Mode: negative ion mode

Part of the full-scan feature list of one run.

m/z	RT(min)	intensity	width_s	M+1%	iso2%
146.897	0.34	2.8e1	18	-	-
164.893	0.49	4.2e1	13	-	-
158.891	0.51	3.8e1	17	-	-
248.934	0.53	3.2e1	6	-	-
246.934	0.60	3.0e1	11	-	-
248.938	0.65	4.0e1	34	-	-
288.932	0.71	9.0e2	4	-	-
304.911	0.71	5.1e2	4	-	-
418.891	0.71	5.0e2	4	-	-
174.953	0.71	3.8e2	5	-	-
158.975	0.71	3.5e2	5	-	-
273.959	0.71	3.3e2	4	-	-
403.915	0.71	2.4e2	4	-	-
290.935	0.71	2.1e2	4	-	-
146.959	0.71	1.3e2	4	-	-
762.825	0.71	1.1e2	4	-	-
114.987	0.71	1.0e2	4	-	-
130.982	0.71	8.7e1	4	-	-
572.851	0.71	7.6e1	4	-	-
810.750	0.71	5.3e1	4	-	-
1054.693	0.71	4.3e1	5	-	-
308.905	0.71	3.3e1	4	-	-
333.054	0.83	1.0e3	4	-	-
259.019	0.83	4.0e2	4	-	-
232.895	0.83	2.2e2	4	-	-
394.951	0.83	1.0e2	4	-	-
241.010	0.83	6.1e1	3	-	-
317.051	0.85	3.8e2	3	-	-
382.100	0.85	2.9e2	4	-	-
517.139	0.85	1.8e2	5	-	-
601.131	0.85	1.4e2	6	-	-
421.073	0.85	8.0e1	4	-	-
399.089	0.87	1.6e3	4	-	-
245.039	0.87	5.8e2	4	-	-
165.038	0.87	1.9e2	4	-	-
129.018	0.87	1.6e2	5	-	-
196.054	0.87	9.9e1	4	-	-
495.107	0.87	4.7e1	5	-	-
565.043	0.88	1.5e3	6	20	-
195.047	0.88	5.4e2	5	-	-
603.000	0.88	1.8e2	3	-	-
135.028	0.90	2.3e2	4	-	-
549.047	0.90	1.2e2	3	-	-
778.153	0.94	1.2e3	3	31	24
179.054	0.94	2.4e2	3	-	-
323.030	0.94	7.9e1	7	-	-
911.040	0.95	9.5e2	3	34	-
873.081	0.95	5.4e2	3	30	-
1366.050	0.95	3.6e2	3	50	-
1369.048	0.95	1.7e2	3	-	-
925.999	0.95	1.4e2	3	-	-
535.038	0.95	6.9e1	4	-	-
565.936	0.95	4.9e1	6	-	-
930.996	0.95	4.3e1	7	-	-
348.938	0.95	2.5e1	20	-	-
1063.020	0.97	1.4e2	4	-	-
571.967	0.97	8.0e1	6	-	-
622.973	0.97	5.3e1	7	-	-
616.984	0.97	3.9e1	4	-	-
614.983	0.97	3.5e1	4	-	-
702.020	0.97	3.1e1	6	-	-
422.021	0.99	1.0e3	9	-	-
133.011	0.99	3.5e2	13	-	-
115.002	0.99	2.6e2	14	-	-
625.977	0.99	2.2e2	4	24	60
100.967	0.99	1.4e2	13	-	-
215.902	0.99	6.1e1	13	-	-
601.009	0.99	4.9e1	8	-	-
618.973	0.99	4.9e1	6	-	-
392.915	0.99	3.5e1	12	-	-
391.915	0.99	3.2e1	10	-	-
214.901	1.00	1.0e2	14	-	-
213.903	1.00	9.1e1	13	-	-
603.007	1.00	7.6e1	7	-	-
602.005	1.00	4.7e1	7	-	-
597.015	1.00	3.8e1	8	-	-
286.909	1.00	3.4e1	9	-	-
605.006	1.00	3.3e1	11	-	-
258.894	1.00	3.0e1	7	-	-
396.916	1.02	2.7e1	10	-	-
528.037	1.04	8.9e1	5	-	-
254.892	1.04	3.0e1	10	-	-
360.901	1.04	2.8e1	9	-	-
315.947	1.04	2.3e1	7	-	-
248.941	1.07	4.3e1	26	-	-
250.943	1.07	3.5e1	34	-	-
213.901	1.09	1.0e2	9	-	-
262.932	1.09	9.3e1	8	-	-
218.903	1.09	7.8e1	13	-	-
259.894	1.09	3.0e1	9	-	-
401.789	1.09	2.7e1	13	-	-
284.904	1.09	2.4e1	11	-	-
210.903	1.11	9.4e1	13	-	-
400.780	1.11	3.9e1	12	-	-
401.782	1.11	3.0e1	14	-	-
286.912	1.11	2.6e1	7	-	-
216.902	1.12	1.6e2	13	-	-
322.953	1.12	1.5e2	11	-	-
625.982	1.12	1.0e2	11	-	-
212.903	1.12	7.0e1	14	-	-
324.948	1.12	6.2e1	13	-	-
260.892	1.12	6.1e1	5	-	-
320.953	1.12	5.2e1	7	-	-
304.956	1.12	4.8e1	8	-	-
258.890	1.12	4.7e1	5	-	-
378.871	1.12	4.7e1	8	-	-
403.781	1.12	3.7e1	13	-	-
611.970	1.12	3.4e1	5	-	-
404.783	1.14	3.4e1	11	-	-
146.897	1.14	2.6e1	20	-	-
246.936	1.16	3.7e1	26	-	-
439.041	1.17	7.0e1	7	-	-
563.911	1.17	3.3e1	9	-	-
323.026	1.19	3.1e1	4	-	-
159.893	1.21	3.5e1	15	-	-
644.168	1.22	2.6e1	9	-	-
424.022	1.28	9.7e2	3	-	-
928.994	1.36	4.4e1	7	-	-
250.938	1.38	3.2e1	13	-	-
122.968	1.39	3.7e1	14	-	-
763.208	1.41	4.8e1	13	-	-
598.090	1.45	7.9e1	6	-	-
683.987	1.45	7.0e1	6	-	-
537.966	1.45	5.4e1	9	-	-
248.934	1.45	4.1e1	5	-	-
372.038	1.46	1.1e3	6	26	20
560.917	1.46	1.9e2	8	-	-
1121.027	1.46	7.8e1	5	-	-
896.066	1.46	4.7e1	4	-	-
935.002	1.46	4.4e1	6	-	-
423.016	1.46	3.2e1	5	-	-
111.010	1.46	3.1e1	4	-	-
1119.027	1.46	3.0e1	5	-	-
669.984	1.46	3.0e1	7	-	-
685.976	1.46	2.4e1	12	-	-
437.045	1.48	3.2e3	6	-	-
436.536	1.48	3.0e3	3	-	-
1366.053	1.48	1.7e3	4	47	81
873.084	1.48	1.4e3	5	-	-
515.998	1.48	7.0e2	6	-	-
437.546	1.48	6.2e2	4	14	-
437.371	1.48	5.4e2	5	-	-
440.046	1.48	4.4e2	5	-	-
1364.049	1.48	4.1e2	4	63	-
563.921	1.48	2.9e2	7	-	-
925.999	1.48	2.3e2	7	34	39
421.016	1.48	2.0e2	6	-	-
438.385	1.48	1.9e2	6	-	-
557.927	1.48	1.9e2	7	-	-
911.041	1.48	1.8e2	6	37	39
876.086	1.48	1.8e2	4	-	-
1363.045	1.48	1.8e2	4	-	-
562.921	1.48	1.7e2	6	-	-
434.022	1.48	1.6e2	5	-	-
998.962	1.48	1.6e2	4	74	-
919.004	1.48	1.3e2	4	-	-
922.001	1.48	1.3e2	4	-	-
290.982	1.48	1.3e2	5	-	-
438.812	1.48	1.3e2	6	-	-
178.015	1.48	1.3e2	7	-	-
1002.966	1.48	1.2e2	4	-	-
559.915	1.48	1.2e2	6	-	-
997.964	1.48	1.1e2	4	-	-
915.015	1.48	1.0e2	4	-	-
406.043	1.48	1.0e2	4	-	-
259.011	1.48	9.4e1	4	-	-
452.035	1.48	7.3e1	9	-	-
274.987	1.48	7.2e1	6	-	-
1200.262	1.48	6.9e1	4	-	-
439.817	1.48	6.9e1	5	-	-
1025.960	1.48	6.0e1	5	-	-
579.921	1.48	5.0e1	5	-	-
390.049	1.48	4.8e1	6	-	-
1348.073	1.48	3.5e1	4	-	-
1405.055	1.48	3.0e1	4	-	-
929.006	1.50	4.1e2	7	38	73
561.922	1.50	2.5e2	5	-	-
560.921	1.50	2.0e2	8	-	-
565.920	1.50	1.7e2	8	-	-
557.918	1.50	1.6e2	7	-	-
932.998	1.50	1.2e2	7	-	-
1026.962	1.50	8.8e1	6	-	-
649.961	1.50	6.5e1	6	-	-
647.967	1.50	5.2e1	6	-	-
495.954	1.50	3.2e1	10	-	-
577.924	1.50	2.6e1	5	-	-
491.959	1.51	1.4e2	11	-	-
493.957	1.51	7.3e1	15	-	-
122.970	1.55	3.6e1	7	-	-
631.168	1.56	5.7e1	6	43	-
128.034	1.58	9.9e1	6	-	-
158.889	1.60	3.8e1	8	-	-
430.819	1.60	2.4e1	5	-	-
402.944	1.62	2.0e2	8	-	-
445.937	1.62	6.7e1	6	-	-
260.892	1.62	6.4e1	7	-	-
400.944	1.62	4.6e1	8	-	-
259.893	1.62	3.7e1	7	-	-
246.934	1.62	3.7e1	18	-	-
115.003	1.63	1.3e2	6	-	-
515.944	1.63	1.3e2	5	-	-
286.933	1.63	9.3e1	6	-	-
159.893	1.63	5.4e1	16	-	-
164.893	1.63	4.8e1	58	-	-
250.941	1.63	4.6e1	22	-	-
288.928	1.63	4.2e1	6	-	-
574.869	1.63	3.5e1	4	-	-
406.937	1.63	2.5e1	4	-	-
404.940	1.65	9.5e1	5	-	-
284.932	1.65	7.8e1	6	-	-
258.891	1.65	5.6e1	7	-	-
571.856	1.65	3.6e1	6	-	-
304.781	1.65	2.6e1	8	-	-
302.786	1.65	2.5e1	10	-	-
158.892	1.67	4.4e1	33	-	-
620.866	1.67	2.4e1	6	-	-
436.036	1.79	4.0e2	4	20	-
243.059	1.80	1.4e2	5	-	-
598.090	1.82	1.1e2	6	16	-
110.024	1.82	2.7e1	4	-	-
763.209	1.84	7.2e2	4	32	-
180.064	1.84	2.6e1	5	-	-
611.138	1.85	2.2e2	5	-	-
117.018	1.85	1.9e2	5	-	-
631.170	1.85	1.8e2	7	34	-
287.956	1.85	1.1e2	4	-	-
162.892	1.85	9.5e1	109	-	-
288.961	1.85	6.0e1	4	-	-
161.892	1.85	5.2e1	54	-	-
667.056	1.85	4.4e1	4	-	-
246.935	1.85	3.2e1	43	-	-
669.053	1.85	2.5e1	6	-	-
513.141	1.87	1.8e2	6	-	-
160.891	1.87	7.4e1	39	-	-
159.892	1.87	6.1e1	10	-	-
156.893	1.87	5.6e1	71	-	-
515.158	1.92	1.1e2	5	-	-
763.209	1.94	8.3e2	4	-	-
645.183	1.94	6.6e2	4	24	-
765.219	1.94	1.0e2	11	-	-
770.072	1.94	2.7e1	5	-	-
450.047	1.96	2.7e3	7	-	-
452.050	1.97	9.9e2	5	21	-
451.059	1.97	9.7e2	5	-	-
647.198	1.97	3.0e2	7	-	-
386.055	1.97	1.9e2	4	-	-
571.932	1.97	4.7e1	4	-	-
775.076	1.97	2.3e1	5	-	-
1007.266	1.99	3.0e1	6	-	-
130.085	2.01	1.6e2	7	-	-
448.192	2.01	8.0e1	6	-	-
686.180	2.01	5.0e1	5	-	-
568.077	2.02	2.5e2	6	18	-
645.182	2.06	5.6e2	4	32	-
248.941	2.06	3.1e1	12	-	-
341.087	2.13	9.2e1	4	-	-
778.214	2.13	2.7e1	6	-	-
777.217	2.24	5.8e1	4	-	-
637.068	2.24	2.8e1	10	-	-
398.994	2.33	2.7e1	3	-	-
464.064	2.36	2.4e3	4	26	-
144.892	2.41	2.6e1	13	-	-
250.941	2.48	2.5e1	13	-	-
302.779	2.48	2.5e1	10	-	-
164.070	2.52	2.3e2	3	-	-
479.037	2.55	4.0e2	6	-	-
463.044	2.55	2.9e2	4	-	-
461.020	2.55	2.5e1	7	-	-
477.023	2.57	3.2e2	7	-	-
246.937	2.57	2.7e1	15	-	-
248.939	2.64	3.4e1	16	-	-
479.083	2.82	2.2e3	3	-	-
480.083	2.82	2.2e3	4	-	-
534.007	2.82	2.1e2	3	-	-
573.006	2.82	6.4e1	5	-	-
122.967	2.82	4.1e1	14	-	-
299.074	2.84	2.4e2	6	-	-
156.893	2.84	4.6e1	87	-	-
306.073	3.03	3.7e2	3	-	-
421.049	3.09	6.4e2	3	-	-
436.039	3.09	3.9e2	4	-	-
323.132	3.11	3.2e2	4	-	-
248.940	3.13	3.3e1	28	-	-
159.893	3.18	4.3e1	37	-	-
246.933	3.23	2.4e1	17	-	-
161.891	3.28	3.7e1	65	-	-
164.895	3.28	3.1e1	10	-	-
158.889	3.28	2.6e1	10	-	-
615.981	3.33	1.6e2	4	-	-
587.023	3.33	7.3e1	5	-	-
492.096	3.35	9.9e4	4	-	-
494.100	3.35	1.9e4	4	-	-
495.097	3.35	1.0e3	4	-	-
548.024	3.35	1.8e2	6	-	-
654.152	3.35	5.4e1	10	-	-
592.030	3.35	5.1e1	3	-	-
596.022	3.37	7.4e1	5	-	-
448.056	3.38	1.3e3	3	-	-
449.050	3.38	8.9e2	4	-	-
545.972	3.38	5.7e1	3	-	-
223.060	3.40	1.8e2	4	-	-
771.192	3.43	1.6e2	3	-	-
901.254	3.43	1.6e2	4	-	-
146.897	3.45	2.5e1	21	-	-
250.943	3.50	2.8e1	28	-	-
855.129	3.52	2.1e2	8	-	-
755.199	3.54	2.9e4	4	38	-
811.119	3.54	6.4e2	4	39	47
883.082	3.54	4.4e2	4	-	-
857.124	3.54	4.2e2	4	-	-
880.081	3.54	3.1e2	5	-	-
753.183	3.54	2.7e2	4	-	-
855.117	3.54	1.8e2	5	-	-
873.132	3.54	1.1e2	3	-	-
791.177	3.54	9.9e1	5	-	-
608.128	3.54	6.1e1	6	-	-
810.121	3.54	5.6e1	4	-	-
917.060	3.54	3.4e1	5	-	-
623.126	3.54	3.0e1	4	-	-
611.148	3.57	1.2e2	5	-	-
163.036	3.57	5.3e1	3	-	-
721.071	3.62	9.0e2	3	33	-
158.890	3.62	3.3e1	15	-	-
164.892	3.67	3.0e1	7	-	-
1134.288	3.69	6.5e1	6	-	-
743.927	3.71	6.1e1	6	-	-
739.203	3.72	1.3e5	4	36	11
1479.415	3.72	2.4e4	6	67	16
1850.529	3.72	3.4e3	3	-	-
1850.026	3.72	3.2e3	3	-	-
775.186	3.72	2.0e3	4	36	39
739.857	3.72	1.9e3	4	-	-
1479.914	3.72	1.7e3	4	-	-
823.175	3.72	9.4e2	5	-	-
885.099	3.72	7.0e2	5	36	41
593.147	3.72	7.0e2	4	-	-
739.623	3.72	5.0e2	4	-	-
882.099	3.72	4.4e2	6	-	-
755.202	3.72	3.5e2	4	-	-
879.099	3.72	3.3e2	6	40	79
867.090	3.72	3.0e2	7	-	-
865.090	3.72	2.5e2	5	68	-
804.191	3.72	2.2e2	3	-	-
1605.306	3.72	2.1e2	4	85	-
864.086	3.72	2.0e2	8	-	-
858.148	3.72	1.7e2	4	-	-
861.097	3.72	1.6e2	5	37	83
834.137	3.72	1.4e2	7	-	-
753.181	3.72	6.6e1	6	-	-
1507.361	3.72	5.7e1	4	-	-
754.200	3.72	5.6e1	6	-	-
899.103	3.72	4.4e1	8	-	-
841.133	3.74	7.7e2	6	38	48
883.098	3.74	6.2e2	7	67	-
839.133	3.74	3.2e2	6	-	-
795.127	3.74	3.2e2	6	-	-
1532.337	3.74	2.2e2	5	100	-
1535.341	3.74	2.2e2	5	76	-
1582.358	3.74	1.1e2	5	-	-
793.128	3.74	1.0e2	9	-	-
781.165	3.74	6.8e1	5	-	-
807.193	3.74	6.5e1	8	-	-
973.146	3.74	6.5e1	5	-	-
901.104	3.74	6.4e1	8	67	-
940.037	3.74	5.6e1	6	-	-
895.093	3.74	4.3e1	9	-	-
897.103	3.74	4.1e1	5	-	-
178.843	3.74	2.6e1	11	-	-
797.130	3.76	1.5e2	6	47	-
834.125	3.76	1.2e2	6	-	-
705.073	3.77	3.1e2	3	-	-
325.090	3.77	2.1e2	5	-	-
161.890	3.77	3.6e1	10	-	-
158.892	3.77	2.9e1	31	-	-
769.216	3.79	1.4e3	3	-	-
771.209	3.79	3.0e2	4	18	-
205.045	3.81	5.2e2	4	-	-
386.115	3.81	5.1e2	5	-	-
206.052	3.81	9.3e1	4	-	-
385.110	3.83	6.8e2	6	-	-
593.148	3.86	6.9e2	4	31	-
160.892	3.86	4.3e1	23	-	-
159.891	3.88	3.6e1	13	-	-
156.893	3.91	3.5e1	8	-	-
385.110	3.93	4.4e2	4	-	-
223.058	3.93	1.7e2	5	-	-
248.940	3.93	2.5e1	8	-	-
725.190	3.94	9.4e1	3	-	-
785.203	3.94	7.9e1	9	-	-
461.070	3.94	3.2e1	5	-	-
355.099	3.94	2.8e1	6	-	-
1219.292	3.96	3.4e4	3	-	-
1217.281	3.96	1.2e3	4	-	-
607.126	3.96	9.2e2	4	49	-
612.160	3.96	4.7e2	4	-	-
755.035	3.96	3.6e2	6	-	-
753.034	3.96	3.0e2	6	-	-
751.035	3.96	2.3e2	4	-	-
757.035	3.96	2.1e2	3	-	-
737.024	3.96	2.0e2	7	-	-
